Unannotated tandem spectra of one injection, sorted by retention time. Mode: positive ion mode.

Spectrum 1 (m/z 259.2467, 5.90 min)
230.248 (999)
259.246 (515)
240.233 (389)
212.238 (164)
231.251 (130)
241.236 (61)
90.055 (29)
213.243 (28)
232.252 (23)

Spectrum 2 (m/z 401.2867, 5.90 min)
401.287 (999)
296.295 (170)
297.301 (49)
399.356 (27)
298.296 (19)
133.067 (19)
109.063 (11)
94.073 (10)
338.225 (9)
147.076 (9)
191.177 (9)
213.164 (9)
105.068 (9)
133.970 (8)
171.052 (8)
386.669 (8)
223.198 (7)
347.259 (7)
150.092 (7)
233.137 (7)
280.228 (7)
385.264 (7)

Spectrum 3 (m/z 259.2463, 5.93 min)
230.248 (999)
240.233 (375)
259.248 (254)
231.253 (103)
212.239 (80)
241.236 (49)
85.101 (33)
213.243 (30)
90.054 (28)

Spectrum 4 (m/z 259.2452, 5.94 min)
230.248 (999)
240.233 (365)
259.246 (239)
231.252 (163)
212.238 (66)
241.238 (47)
232.259 (23)

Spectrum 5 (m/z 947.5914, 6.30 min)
947.592 (999)
943.640 (83)
944.644 (50)
861.486 (44)
89.060 (25)
862.483 (20)
291.233 (17)
926.600 (15)
943.547 (13)
292.240 (12)
131.068 (12)
611.326 (12)
683.375 (11)
945.692 (11)
567.294 (11)
147.115 (10)
199.096 (10)
212.152 (10)
133.084 (9)
945.656 (8)
247.206 (8)
199.122 (8)

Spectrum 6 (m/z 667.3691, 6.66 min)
667.364 (999)
665.394 (603)
664.471 (277)
607.335 (234)
133.084 (147)
665.461 (147)
608.348 (134)
547.328 (124)
663.468 (123)
548.328 (108)
487.302 (104)
605.362 (83)
325.273 (82)
427.280 (76)
664.370 (69)
545.352 (59)
232.142 (58)
369.243 (57)
580.336 (54)
119.083 (52)
163.114 (52)
628.339 (50)

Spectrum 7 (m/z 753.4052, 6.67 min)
751.517 (999)
753.401 (988)
693.380 (391)
751.421 (376)
633.368 (172)
133.086 (151)
453.299 (147)
749.412 (110)
750.558 (108)
573.337 (106)
691.405 (103)
89.059 (93)
513.321 (88)
177.115 (80)
750.424 (80)
694.379 (78)
451.321 (70)
514.326 (56)
242.292 (53)
117.070 (47)
734.478 (47)
702.386 (46)

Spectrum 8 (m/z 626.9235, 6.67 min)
626.921 (999)
89.060 (724)
624.035 (721)
618.411 (523)
177.112 (449)
133.085 (443)
623.022 (434)
625.380 (299)
625.422 (254)
623.387 (204)
556.186 (201)
144.079 (195)
210.117 (177)
221.131 (165)
624.437 (165)
131.083 (160)
618.910 (148)
254.142 (145)
624.388 (145)
175.094 (142)
178.115 (142)
232.126 (142)

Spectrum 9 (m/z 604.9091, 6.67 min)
133.085 (999)
604.911 (942)
602.439 (454)
596.396 (428)
177.112 (348)
321.240 (277)
85.100 (254)
89.058 (230)
188.107 (207)
210.115 (204)
232.131 (184)
474.947 (177)
457.327 (174)
483.294 (170)
574.287 (164)
334.195 (160)
283.173 (157)
333.191 (157)
155.067 (154)
189.164 (144)
80.056 (140)
240.118 (140)

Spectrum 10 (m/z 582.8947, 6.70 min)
581.329 (999)
582.897 (324)
521.310 (276)
133.086 (248)
574.375 (236)
177.113 (232)
89.061 (204)
461.293 (121)
574.882 (106)
522.314 (96)
210.115 (95)
323.232 (94)
97.103 (83)
572.413 (82)
580.341 (80)
571.901 (77)
276.150 (71)
85.099 (71)
483.282 (70)
254.142 (66)
163.143 (65)
183.208 (64)

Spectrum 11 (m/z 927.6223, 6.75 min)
927.622 (999)
925.481 (87)
923.675 (62)
924.672 (41)
89.060 (19)
865.463 (17)
133.085 (16)
924.506 (15)
923.488 (14)
925.673 (12)
177.113 (11)
866.466 (11)
745.408 (11)
90.062 (10)
134.088 (9)
684.416 (9)
178.116 (7)
805.435 (6)
827.478 (6)
242.280 (6)
786.486 (6)
685.386 (6)

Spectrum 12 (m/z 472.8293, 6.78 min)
89.060 (999)
133.085 (913)
464.314 (589)
373.214 (471)
464.814 (418)
166.092 (395)
144.079 (364)
373.716 (340)
177.114 (322)
232.130 (272)
472.833 (267)
85.100 (207)
188.102 (198)
333.186 (188)
461.845 (178)
251.047 (170)
243.149 (167)
362.222 (164)
124.081 (155)
183.205 (149)
345.241 (141)
210.111 (134)

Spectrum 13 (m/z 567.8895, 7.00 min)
567.890 (999)
89.059 (686)
133.085 (645)
559.377 (487)
177.112 (473)
559.884 (302)
461.771 (283)
166.087 (200)
232.131 (167)
557.387 (166)
556.896 (161)
243.156 (152)
565.414 (152)
188.102 (150)
308.223 (148)
265.165 (144)
210.119 (143)
117.093 (141)
221.135 (122)
330.245 (122)
127.146 (118)
264.203 (114)

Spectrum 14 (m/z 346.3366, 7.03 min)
346.332 (999)
298.306 (169)
299.312 (86)
118.082 (83)
305.002 (53)
85.099 (42)
344.269 (40)
303.311 (37)
283.258 (34)
298.272 (30)
341.782 (29)
283.781 (26)
331.257 (24)

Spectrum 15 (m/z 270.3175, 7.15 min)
85.102 (999)
251.190 (584)
152.073 (400)
257.911 (384)
121.098 (353)
212.151 (338)

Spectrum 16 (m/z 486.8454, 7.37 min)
89.059 (999)
133.085 (805)
478.835 (600)
373.215 (469)
177.112 (429)
124.082 (338)
210.117 (293)
478.326 (277)
155.099 (265)
166.088 (241)
373.714 (218)
99.118 (211)
232.132 (183)
144.078 (180)
481.251 (159)
276.152 (148)
471.327 (131)
199.124 (127)
370.736 (125)
162.023 (122)
437.224 (122)
374.217 (120)

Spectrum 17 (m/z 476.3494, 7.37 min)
89.059 (999)
133.086 (676)
166.089 (551)
373.212 (348)
177.113 (286)
362.228 (277)
221.140 (251)
188.107 (228)
199.126 (185)
371.222 (180)
144.074 (173)
459.280 (166)
80.052 (161)
99.116 (157)
113.131 (155)
474.328 (152)
293.228 (143)
111.120 (131)
210.114 (131)
362.723 (131)
239.166 (127)
121.064 (118)

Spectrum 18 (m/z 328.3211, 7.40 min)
328.323 (999)
268.290 (80)
286.184 (74)
287.194 (68)
135.116 (63)
233.152 (61)
81.067 (57)
151.147 (57)
157.104 (57)
227.260 (57)
266.251 (55)
287.311 (42)
250.266 (38)
282.317 (38)

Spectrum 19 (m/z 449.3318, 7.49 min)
98.983 (999)
283.260 (600)
183.175 (556)
116.996 (259)
205.156 (140)
202.183 (133)
281.152 (112)
124.080 (109)
195.124 (109)
282.155 (102)
285.270 (102)
103.076 (99)
165.095 (95)
284.264 (95)
141.161 (92)
240.103 (89)
447.237 (89)
168.176 (85)
146.095 (82)
95.087 (75)
148.106 (75)
149.115 (75)

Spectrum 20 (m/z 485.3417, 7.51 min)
485.346 (999)
179.188 (29)
119.087 (27)
373.326 (27)
279.191 (26)
306.244 (24)
299.296 (20)
482.388 (19)
483.362 (19)
483.412 (19)
149.019 (18)
207.109 (17)
245.149 (17)
217.192 (17)
339.225 (17)
431.393 (17)
205.085 (16)
209.104 (16)
321.004 (16)
469.379 (15)
123.079 (14)
127.149 (14)

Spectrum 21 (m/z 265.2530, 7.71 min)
247.214 (999)
151.147 (872)
93.073 (808)
121.100 (765)
105.046 (659)
205.194 (659)
83.085 (574)
110.103 (531)
157.154 (531)
249.233 (531)
111.074 (446)
167.146 (446)
137.132 (340)

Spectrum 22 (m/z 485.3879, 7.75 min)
483.325 (999)
89.057 (659)
482.343 (549)
83.085 (450)
117.088 (439)
178.088 (417)
237.878 (351)
243.154 (351)
424.836 (351)
338.339 (329)
370.990 (329)
108.074 (307)
84.087 (285)
156.045 (274)
271.246 (274)
467.338 (274)
212.081 (263)
369.963 (263)
465.365 (263)
141.063 (253)
151.147 (253)
267.958 (253)

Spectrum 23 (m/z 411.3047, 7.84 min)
409.317 (999)
205.063 (672)
135.118 (632)
243.172 (611)
95.084 (571)
242.162 (530)
287.202 (530)
156.127 (510)
295.206 (489)
275.276 (469)
161.124 (448)
231.133 (448)
245.150 (448)
393.276 (448)
325.142 (428)
127.148 (408)
87.044 (387)
128.117 (387)
155.068 (387)
293.219 (387)
289.246 (367)
409.214 (346)

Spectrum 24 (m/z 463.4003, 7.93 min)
133.085 (999)
463.402 (839)
239.147 (721)
89.058 (561)
177.113 (320)
81.068 (274)
311.295 (251)
225.039 (248)
279.211 (202)
221.144 (186)
111.114 (183)
341.282 (183)
97.099 (157)
419.379 (150)
419.405 (147)
257.293 (144)
207.204 (137)
358.371 (137)
195.133 (118)
240.152 (118)
313.308 (118)
312.297 (114)

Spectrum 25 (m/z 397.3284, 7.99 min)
397.331 (999)
95.086 (82)
131.074 (66)
163.154 (66)
379.305 (64)
226.216 (56)
338.348 (54)
378.283 (54)
157.106 (47)
123.113 (41)
191.071 (41)
283.173 (39)

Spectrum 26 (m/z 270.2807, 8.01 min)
270.280 (999)
98.098 (102)
157.011 (95)
95.088 (69)
204.107 (69)
233.187 (69)

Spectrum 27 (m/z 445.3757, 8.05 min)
165.091 (999)
427.359 (899)
428.362 (850)
429.379 (180)
166.093 (159)
317.238 (152)
149.098 (119)
205.119 (118)
289.214 (75)
89.058 (70)
399.326 (68)
164.084 (67)
121.060 (65)
331.262 (64)
359.315 (64)
443.333 (62)
231.138 (52)
312.296 (52)
151.143 (51)
232.136 (51)
341.190 (51)
95.083 (48)

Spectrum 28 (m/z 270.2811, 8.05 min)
270.280 (999)
166.162 (110)
84.079 (89)
230.247 (83)
124.088 (77)
97.101 (70)

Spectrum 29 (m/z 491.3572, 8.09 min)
250.184 (999)
111.120 (701)
238.050 (631)
131.050 (579)
175.132 (561)
333.192 (561)
99.079 (491)
121.101 (491)
89.061 (473)
178.120 (473)
313.111 (456)
448.259 (456)
117.091 (438)
125.133 (438)
201.131 (438)
331.172 (421)
93.072 (403)
289.164 (403)
375.219 (403)
363.295 (368)
85.101 (350)
371.241 (350)

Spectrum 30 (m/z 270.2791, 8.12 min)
270.281 (999)
83.086 (64)
196.217 (36)
84.077 (32)
201.169 (31)
97.102 (30)
254.260 (28)
268.155 (27)
99.117 (25)

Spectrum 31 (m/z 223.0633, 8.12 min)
209.015 (999)
207.035 (653)
200.968 (461)
135.967 (435)
142.123 (435)
149.124 (410)
155.981 (371)
211.011 (371)
132.962 (359)
190.998 (359)
198.981 (346)
210.016 (333)
208.026 (320)
211.940 (320)
163.081 (282)
156.975 (256)
189.025 (218)

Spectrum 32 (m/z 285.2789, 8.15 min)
285.281 (999)
89.060 (201)
145.101 (137)
206.201 (97)
96.088 (94)
143.095 (91)
103.053 (79)
149.120 (76)
211.137 (73)
191.145 (70)
195.172 (70)
173.130 (67)
270.236 (67)
117.093 (64)
244.264 (61)
112.120 (58)
130.120 (58)
97.103 (55)
187.165 (52)

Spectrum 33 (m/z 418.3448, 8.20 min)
177.091 (999)
311.294 (594)
418.344 (391)
150.065 (322)
312.302 (153)
137.060 (133)
175.076 (133)
178.093 (118)
138.067 (66)
311.264 (66)
389.295 (55)
221.229 (52)
119.084 (51)
133.093 (51)
139.063 (50)
204.158 (47)
162.067 (45)
135.041 (43)
179.068 (40)
149.065 (39)
145.056 (37)
176.089 (37)

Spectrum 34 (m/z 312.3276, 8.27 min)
312.329 (999)
293.295 (54)
209.189 (47)
173.132 (44)
221.966 (39)
206.194 (36)

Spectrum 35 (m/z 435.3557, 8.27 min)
98.984 (999)
116.994 (113)
433.299 (74)
197.009 (58)
216.956 (42)
214.989 (36)
133.102 (31)
180.002 (27)
195.988 (27)
281.167 (27)
149.021 (27)
173.981 (27)
178.980 (25)
411.217 (25)
200.979 (24)
87.043 (23)
353.185 (23)
358.166 (22)
195.007 (21)
231.000 (21)
112.991 (20)

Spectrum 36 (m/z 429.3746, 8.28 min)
429.377 (999)
165.093 (280)
427.301 (200)
427.356 (115)
187.116 (64)
219.139 (63)
177.090 (57)
233.156 (57)
166.094 (56)
131.083 (50)
205.124 (46)
247.168 (46)
213.009 (41)
201.135 (40)
174.135 (39)
137.097 (38)
191.105 (35)
309.282 (35)
382.318 (35)
179.000 (33)
109.103 (31)
188.183 (31)

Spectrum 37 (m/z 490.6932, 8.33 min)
117.090 (999)
233.176 (621)
146.112 (594)
101.097 (414)
352.108 (396)
336.096 (378)
175.130 (360)
133.090 (342)
99.118 (333)
89.057 (297)
431.393 (288)
407.304 (270)
80.054 (261)
127.114 (261)
182.115 (261)
242.027 (261)
83.082 (243)
111.120 (243)
246.196 (243)
283.163 (243)
352.341 (243)
108.089 (234)

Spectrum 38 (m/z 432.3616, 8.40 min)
191.107 (999)
432.362 (737)
98.983 (468)
164.082 (252)
116.993 (203)
192.110 (155)
189.096 (117)
153.060 (90)
151.078 (88)
176.084 (88)
165.092 (68)
203.106 (58)
123.116 (57)
413.336 (55)
164.989 (48)
164.119 (45)
85.101 (44)
152.081 (44)
231.014 (44)
145.100 (41)
147.064 (41)
178.096 (41)

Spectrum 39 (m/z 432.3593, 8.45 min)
191.107 (999)
432.360 (852)
164.083 (344)
98.984 (303)
189.091 (116)
192.110 (115)
414.347 (114)
151.076 (110)
135.082 (98)
165.088 (87)
430.375 (84)
116.994 (79)
197.012 (50)
177.092 (49)
163.073 (48)
152.084 (46)
190.100 (43)
175.074 (35)
213.010 (35)
179.073 (31)
267.171 (30)
430.282 (30)

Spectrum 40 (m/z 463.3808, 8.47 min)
463.381 (999)
139.077 (873)
399.367 (462)
125.059 (369)
223.061 (369)
417.367 (311)
283.169 (302)
316.162 (302)
341.286 (294)
109.066 (269)
113.131 (269)
175.149 (269)
83.088 (252)
85.097 (235)
109.100 (235)
177.120 (235)
389.316 (235)
405.114 (235)
231.211 (227)
167.068 (218)
187.148 (218)
219.140 (218)

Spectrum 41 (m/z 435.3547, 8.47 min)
98.983 (999)
116.994 (105)
433.307 (64)
191.112 (56)
180.984 (48)
164.081 (37)
285.205 (37)
231.019 (35)
158.125 (32)
179.002 (31)
267.108 (29)
283.253 (29)
125.128 (27)
133.085 (27)
267.175 (27)
433.373 (27)
170.203 (26)
134.106 (25)
268.177 (25)
281.094 (24)
375.286 (23)
254.243 (22)

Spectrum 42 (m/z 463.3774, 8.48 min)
463.383 (999)
446.380 (649)
127.079 (494)
85.100 (484)
445.373 (474)
98.984 (453)
139.075 (443)
109.101 (433)
267.174 (391)
208.069 (371)
228.042 (371)
291.210 (360)
301.283 (360)
461.312 (360)
123.082 (340)
300.084 (288)
417.369 (288)
145.101 (278)
166.088 (278)
336.689 (278)
356.206 (278)
127.054 (268)

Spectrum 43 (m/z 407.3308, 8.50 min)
98.985 (999)
405.173 (266)
179.118 (91)
98.964 (80)
151.046 (76)
107.069 (68)
119.083 (55)
173.098 (55)
243.135 (55)
303.138 (55)
390.102 (55)
267.167 (53)
373.353 (53)
287.245 (51)
359.791 (51)
171.135 (46)
405.332 (44)
405.292 (40)
116.997 (38)
239.132 (34)

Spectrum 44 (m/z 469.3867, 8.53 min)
469.387 (999)
466.536 (155)
467.538 (109)
467.319 (26)
238.264 (17)
466.489 (14)
173.136 (12)
422.791 (12)
128.022 (10)
441.778 (10)
169.110 (10)
187.147 (10)
448.384 (10)
109.102 (9)
149.115 (9)
293.156 (8)
205.123 (8)
355.225 (8)
428.962 (8)
378.232 (8)
87.045 (7)
135.865 (7)

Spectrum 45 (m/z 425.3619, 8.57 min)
425.358 (999)
175.116 (87)
204.191 (87)
319.310 (82)
83.088 (80)
423.324 (77)
137.056 (75)
89.060 (72)
145.101 (70)
407.356 (70)
423.260 (70)
87.046 (60)
380.298 (60)
123.115 (57)
160.086 (55)
249.257 (52)
338.855 (50)
367.302 (47)
367.334 (45)

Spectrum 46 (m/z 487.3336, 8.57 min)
375.210 (999)
431.275 (776)
487.340 (730)
319.145 (482)
263.084 (266)
376.214 (148)
336.150 (130)
124.081 (118)
484.388 (114)
227.130 (111)
239.112 (99)
252.271 (99)
187.055 (93)
292.205 (90)
119.081 (87)
353.191 (80)
169.041 (77)
233.180 (77)
247.087 (77)
260.146 (77)
313.272 (74)
121.099 (68)

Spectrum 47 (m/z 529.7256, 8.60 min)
117.091 (999)
175.133 (585)
233.174 (493)
115.075 (342)
108.086 (292)
333.181 (233)
176.135 (194)
433.240 (174)
305.139 (164)
291.206 (155)
97.068 (145)
124.085 (125)
204.151 (125)
157.121 (115)
208.914 (115)
350.264 (115)
465.376 (115)
118.095 (112)
289.212 (112)
166.126 (105)
234.177 (105)
255.231 (105)

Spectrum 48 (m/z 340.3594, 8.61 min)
340.359 (999)
338.344 (145)
83.083 (27)
321.316 (21)
269.306 (15)
322.323 (14)
88.072 (14)
137.133 (14)
304.307 (13)
100.075 (13)
124.112 (12)
219.213 (11)
170.032 (11)
251.236 (11)
125.129 (10)
210.160 (10)
213.022 (10)
82.073 (10)
109.102 (10)
129.093 (10)
139.110 (10)
209.188 (10)

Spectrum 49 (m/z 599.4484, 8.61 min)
599.453 (999)
175.131 (65)
87.043 (61)
117.094 (52)
212.153 (34)
147.103 (34)
214.152 (30)
157.115 (29)
81.028 (27)
596.431 (25)
118.095 (25)
206.136 (24)
243.179 (24)
203.129 (23)
308.725 (22)
312.338 (22)
145.082 (21)
290.185 (21)
192.147 (20)
385.792 (20)
479.418 (20)
177.111 (19)

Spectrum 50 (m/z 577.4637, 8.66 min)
339.326 (999)
557.460 (182)
175.132 (174)
340.332 (171)
233.171 (153)
86.059 (123)
117.091 (105)
559.475 (95)
333.189 (88)
102.076 (82)
279.709 (68)
135.112 (65)
309.253 (64)
87.045 (58)
559.357 (57)
115.074 (53)
306.257 (53)
533.437 (52)
173.115 (50)
243.083 (50)
260.192 (50)
575.431 (50)

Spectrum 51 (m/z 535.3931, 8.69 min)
339.324 (999)
282.277 (784)
117.090 (742)
175.133 (597)
186.128 (468)
233.176 (333)
215.144 (281)
244.160 (270)
146.114 (232)
118.097 (222)
447.289 (212)
157.102 (208)
89.058 (201)
166.128 (198)
81.032 (194)
273.246 (194)
291.222 (194)
389.254 (194)
79.066 (187)
173.131 (177)
87.043 (166)
371.098 (166)

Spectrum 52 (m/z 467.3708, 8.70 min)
467.367 (999)
177.131 (116)
132.049 (91)
113.002 (85)
240.232 (83)
223.076 (80)
451.407 (80)
195.103 (72)
429.268 (72)
464.344 (72)
465.403 (72)
187.144 (69)
301.068 (69)
211.156 (63)
215.183 (63)
183.210 (61)
327.203 (61)
227.205 (58)
243.209 (58)
351.213 (58)
432.412 (58)
283.169 (55)

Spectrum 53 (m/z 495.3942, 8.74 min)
98.984 (999)
435.360 (270)
267.171 (142)
116.995 (67)
457.331 (65)
436.365 (53)
475.395 (41)
477.456 (38)
81.072 (36)
133.086 (35)
176.151 (35)
205.130 (35)
290.323 (34)
270.310 (33)
381.168 (31)
437.342 (31)
493.563 (31)
156.990 (29)
400.968 (29)
156.954 (28)
203.121 (28)
265.164 (28)

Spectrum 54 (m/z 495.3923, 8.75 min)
98.984 (999)
267.172 (190)
435.368 (184)
457.337 (126)
116.996 (120)
436.368 (59)
133.084 (51)
493.559 (48)
433.349 (45)
492.541 (43)
269.181 (37)
117.095 (32)
80.975 (30)
155.012 (29)
242.251 (28)
268.180 (28)
233.131 (27)
239.150 (27)
323.223 (27)
209.213 (25)
377.195 (25)
294.143 (23)

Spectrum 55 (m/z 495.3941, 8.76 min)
98.984 (999)
435.361 (157)
267.168 (95)
457.340 (50)
116.995 (42)
268.176 (34)
436.365 (31)
409.124 (25)
100.986 (21)
171.006 (21)
493.685 (20)

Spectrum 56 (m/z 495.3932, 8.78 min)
98.984 (999)
267.173 (181)
435.360 (159)
116.993 (122)
457.339 (61)
436.359 (39)
80.974 (29)
493.219 (28)
99.085 (27)
495.394 (27)
458.344 (25)
493.709 (25)
268.176 (24)
97.917 (23)
205.108 (23)
100.989 (22)
113.063 (21)

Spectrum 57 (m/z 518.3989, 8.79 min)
515.351 (999)
98.983 (770)
84.045 (555)
435.369 (279)
267.170 (238)
85.048 (235)
516.363 (151)
436.365 (139)
299.138 (131)
124.079 (116)
191.041 (105)
285.178 (96)
117.087 (93)
442.532 (93)
116.992 (90)
498.287 (78)
299.063 (75)
119.088 (70)
165.084 (70)
299.036 (70)
405.182 (67)
475.391 (64)

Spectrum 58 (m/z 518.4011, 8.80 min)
98.984 (999)
84.044 (901)
515.355 (412)
516.358 (234)
435.360 (230)
267.187 (94)
239.135 (88)
233.183 (82)
80.975 (77)
149.045 (73)
85.052 (71)
110.106 (71)
85.077 (69)
364.742 (67)
262.844 (63)
307.254 (61)
100.870 (54)
281.315 (52)
493.300 (50)
268.179 (44)
308.290 (44)
373.342 (44)

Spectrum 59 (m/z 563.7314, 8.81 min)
117.091 (999)
215.145 (472)
561.321 (418)
310.307 (401)
233.179 (350)
161.118 (343)
175.134 (275)
186.123 (251)
327.335 (235)
282.271 (231)
116.074 (224)
157.102 (217)
311.320 (204)
103.077 (187)
118.100 (173)
244.168 (170)
505.340 (160)
84.051 (156)
560.471 (156)
283.282 (153)
515.324 (153)
561.505 (146)

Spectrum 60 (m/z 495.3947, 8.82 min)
98.984 (999)
435.362 (266)
267.174 (245)
457.341 (174)
116.996 (171)
436.363 (77)
493.548 (66)
285.179 (55)
334.072 (31)
493.843 (29)
165.958 (28)
243.212 (27)
100.988 (24)
203.132 (24)
337.329 (23)
440.234 (22)
135.004 (21)
99.987 (21)
303.869 (21)

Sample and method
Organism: Homo sapiens
Acquired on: maXis
Study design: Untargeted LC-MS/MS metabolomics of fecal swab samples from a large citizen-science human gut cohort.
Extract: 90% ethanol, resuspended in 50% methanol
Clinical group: unhealthy (not otherwise specified)
Material: feces
Study: AmericanGut3K dataset
